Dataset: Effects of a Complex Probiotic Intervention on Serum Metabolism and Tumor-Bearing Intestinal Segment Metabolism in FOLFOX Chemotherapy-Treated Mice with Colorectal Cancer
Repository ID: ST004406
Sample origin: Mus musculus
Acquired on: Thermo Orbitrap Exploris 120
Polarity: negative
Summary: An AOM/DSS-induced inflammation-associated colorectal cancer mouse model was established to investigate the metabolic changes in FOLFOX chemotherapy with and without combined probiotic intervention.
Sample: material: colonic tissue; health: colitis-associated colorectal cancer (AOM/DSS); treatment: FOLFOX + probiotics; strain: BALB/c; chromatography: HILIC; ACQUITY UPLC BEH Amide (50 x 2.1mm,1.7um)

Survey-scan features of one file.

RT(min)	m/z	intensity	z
0.19	666.057	1.3e6	1
0.19	236.860	1.7e5	-
0.21	335.022	5.5e5	-
0.21	447.999	5.5e5	-
0.21	378.155	3.5e5	-
0.22	321.209	1.5e6	-
0.22	563.279	1.4e6	-
0.22	321.042	1.3e6	-
0.22	279.162	1.0e6	-
0.22	337.037	1.0e6	-
0.22	489.302	8.5e5	-
0.23	201.057	1.6e6	-
0.23	479.282	1.3e6	-
0.23	509.328	1.1e6	-
0.23	521.328	1.1e6	-
0.23	307.157	1.1e6	-
0.23	252.072	1.0e6	-
0.23	250.144	9.1e5	-
0.23	183.004	6.3e5	-
0.24	283.109	1.4e6	-
0.24	349.204	1.4e6	-
0.24	372.998	1.3e6	-
0.24	483.314	1.2e6	-
0.24	441.251	9.9e5	-
0.25	683.524	1.4e6	-
0.25	388.972	1.3e6	-
0.25	241.055	1.1e6	-
0.25	167.037	5.4e5	-
0.25	261.006	3.9e5	-
0.27	497.292	1.4e6	-
0.27	240.058	1.3e6	-
0.27	249.006	1.3e6	-
0.27	224.026	1.3e6	-
0.27	681.509	1.2e6	-
0.27	196.975	4.6e5	-
0.27	273.133	4.2e5	-
0.27	355.194	4.1e5	-
0.27	137.986	3.8e5	-
0.28	75.008	1.6e6	-
0.28	218.996	1.5e6	-
